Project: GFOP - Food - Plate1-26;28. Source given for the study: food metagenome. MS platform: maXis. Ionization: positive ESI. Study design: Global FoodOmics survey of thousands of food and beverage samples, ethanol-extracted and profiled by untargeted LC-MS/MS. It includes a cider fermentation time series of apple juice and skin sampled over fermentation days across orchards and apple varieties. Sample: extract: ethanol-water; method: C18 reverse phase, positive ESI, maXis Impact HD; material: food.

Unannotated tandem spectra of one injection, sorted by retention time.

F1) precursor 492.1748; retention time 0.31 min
m/z (Th),abundance
102.055,0.041
104.052,0.212
105.055,0.020
130.049,0.019
133.031,0.346
134.034,0.026
135.028,0.018
148.060,0.060
150.058,1.000
151.060,0.081
152.055,0.057

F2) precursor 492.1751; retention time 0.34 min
m/z (Th),abundance
102.055,0.040
104.052,0.259
105.055,0.017
106.049,0.011
133.031,0.359
134.034,0.025
135.028,0.013
148.059,0.011
150.058,1.000
151.061,0.086
152.056,0.049

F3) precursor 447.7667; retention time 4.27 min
m/z (Th),abundance
89.060,0.014
133.086,0.026
177.109,0.013
201.037,0.017
275.074,0.014
313.160,0.026
317.068,0.034
333.080,0.278
334.085,0.033
335.093,0.036
445.205,1.000
446.208,0.260

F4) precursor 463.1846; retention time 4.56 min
m/z (Th),abundance
145.029,0.012
177.053,0.029
299.053,0.136
300.057,0.031
337.101,0.009
341.066,0.013
447.152,0.008
448.158,0.040
449.167,0.015
460.172,0.010
460.673,0.008
461.261,0.008
463.184,1.000

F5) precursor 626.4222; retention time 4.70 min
m/z (Th),abundance
171.114,0.018
185.125,0.034
199.174,0.021
215.136,0.022
216.134,0.080
227.175,0.046
286.176,0.024
298.215,0.078
299.216,0.019
329.217,0.018
331.958,0.020
383.296,0.025
400.260,0.024
456.994,0.019
477.987,0.020
478.991,0.028
495.327,0.035
513.342,0.054
514.339,0.029
541.012,0.079
542.008,0.030
559.022,0.032
598.431,0.034
608.419,0.055
622.033,0.033
623.032,1.000
624.034,0.263
626.424,0.191

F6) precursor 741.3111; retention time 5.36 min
m/z (Th),abundance
97.027,0.055
109.028,0.517
110.032,0.051
127.039,0.197
139.040,0.081
145.047,0.091
169.050,0.694
170.053,0.068
184.073,0.057
211.061,0.069
269.061,0.067
331.102,0.156
347.094,0.153
423.083,0.184
441.095,0.147
458.720,0.055
461.128,0.061
477.095,0.058
479.233,0.245
479.733,0.202
488.235,0.280
488.736,0.095
489.238,0.062
497.079,0.228
523.128,0.352
524.131,0.084
557.099,0.100
741.314,1.000

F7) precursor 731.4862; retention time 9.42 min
m/z (Th),abundance
95.085,0.046
107.086,0.047
155.012,0.046
184.072,1.000
187.147,0.052
205.160,0.072
219.175,0.047
229.196,0.040
257.190,0.155
261.219,0.055
275.199,0.085
341.306,0.216
342.312,0.079
349.234,0.047
350.233,0.044
491.373,0.075
531.406,0.040
545.465,0.082
546.458,0.085
573.487,0.166
574.504,0.060
597.413,0.038
613.485,0.040
615.498,0.245
616.501,0.175
633.513,0.092
634.507,0.059
729.486,0.043

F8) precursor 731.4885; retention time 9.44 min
m/z (Th),abundance
95.085,0.041
145.100,0.042
155.009,0.049
184.073,0.642
185.075,0.043
185.130,0.050
205.161,0.048
239.238,0.053
257.191,0.088
261.218,0.039
275.198,0.095
317.248,0.091
335.255,0.057
341.302,0.159
342.313,0.039
349.237,0.078
531.407,0.041
545.456,0.139
546.458,0.079
573.488,1.000
574.489,0.388
575.508,0.064
615.494,0.276
616.499,0.185
617.504,0.044
631.564,0.052
633.506,0.073
634.517,0.072

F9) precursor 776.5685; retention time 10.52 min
m/z (Th),abundance
157.123,0.031
184.073,1.000
185.078,0.091
263.237,0.047
337.272,0.109
605.501,0.033
605.556,0.099
606.557,0.036
633.588,0.038
758.581,0.029
773.555,0.034
776.565,0.270

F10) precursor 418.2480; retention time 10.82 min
m/z (Th),abundance
107.051,0.013
122.071,0.026
123.080,0.031
138.068,0.017
150.067,0.187
151.075,1.000
152.079,0.150
153.055,0.018
163.108,0.014
164.082,0.026
165.092,0.012
177.090,0.058
178.095,0.019
191.107,0.173
192.111,0.034
205.122,0.020
219.139,0.011
373.310,0.013
416.366,0.307

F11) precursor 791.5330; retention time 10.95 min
m/z (Th),abundance
109.099,0.009
117.093,0.017
166.128,0.011
175.141,0.011
184.073,0.235
185.078,0.015
195.003,0.011
307.254,0.009
313.271,0.010
314.280,0.009
315.279,0.009
337.274,0.021
339.288,0.021
483.302,0.011
507.297,0.014
511.288,0.073
512.291,0.010
535.285,0.075
536.297,0.044
537.296,0.009
603.397,0.009
615.490,0.023
616.478,0.009
788.613,0.027
789.563,0.010
789.618,0.018
791.529,1.000

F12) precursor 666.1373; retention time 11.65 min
m/z (Th),abundance
233.171,0.830
313.196,0.667
380.245,1.000
438.290,1.000
447.284,0.899
496.330,0.674
505.333,0.713
621.419,0.892

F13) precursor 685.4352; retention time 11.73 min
m/z (Th),abundance
684.442,0.024
685.436,1.000

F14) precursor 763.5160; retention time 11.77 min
m/z (Th),abundance
59.064,0.029
101.071,1.000
102.074,0.040
109.101,0.022
120.967,0.101
145.998,0.021
164.008,0.266
182.022,0.023
263.231,0.020
367.208,0.032
439.224,0.023
457.228,0.022
599.502,0.145
600.504,0.049
607.385,0.019
621.484,0.248
622.488,0.099
623.486,0.037
639.500,0.035
640.493,0.026
663.454,0.023
719.463,0.185
720.473,0.077
760.538,0.025
761.554,0.048
763.510,0.124

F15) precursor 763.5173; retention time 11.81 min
m/z (Th),abundance
101.070,1.000
120.966,0.186
145.992,0.049
164.008,0.742
184.074,0.052
367.209,0.136
368.210,0.062
439.221,0.089
599.501,0.320
600.505,0.090
621.485,0.501
622.491,0.222
623.491,0.084
719.462,0.366
720.471,0.105
721.475,0.045
760.505,0.070
761.573,0.263
763.516,0.199

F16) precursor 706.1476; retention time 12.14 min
m/z (Th),abundance
313.199,0.062
380.238,0.115
447.290,0.067
467.313,0.099
495.267,0.065
496.321,0.072
505.334,0.062
563.387,0.062
641.514,0.425
642.522,0.095
706.148,1.000

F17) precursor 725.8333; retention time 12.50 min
m/z (Th),abundance
157.104,0.054
351.222,0.060
380.244,0.058
409.271,0.047
438.285,0.140
447.285,0.052
467.811,0.057
496.325,0.056
525.351,0.057
679.458,0.053
723.256,0.061
725.830,1.000

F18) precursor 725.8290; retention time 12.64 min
m/z (Th),abundance
380.245,0.065
409.262,0.077
438.287,0.053
467.305,0.052
496.334,0.065
505.331,0.061
621.420,0.067
679.460,0.113
685.438,0.074
725.824,1.000

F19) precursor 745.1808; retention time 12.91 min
m/z (Th),abundance
175.131,0.052
186.124,0.056
215.139,0.044
351.216,0.146
409.258,0.070
438.284,0.046
467.317,0.062
554.872,0.044
600.507,0.098
621.439,0.044
678.598,0.073
679.597,0.046
737.511,0.054
745.178,1.000

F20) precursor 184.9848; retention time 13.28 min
m/z (Th),abundance
55.937,0.040
56.945,0.056
57.937,0.083
59.933,0.046
90.946,0.026
97.968,0.497
98.964,0.039
102.954,0.035
113.963,0.487
114.965,0.029
115.979,0.074
116.971,1.000
117.979,0.244
118.942,0.155
118.967,0.351
119.973,0.075
126.967,0.145
127.973,0.057
128.938,0.052
128.962,0.050
131.974,0.330
132.972,0.033
134.982,0.025
136.952,0.133
141.957,0.062
148.958,0.033
154.961,0.027
159.968,0.062
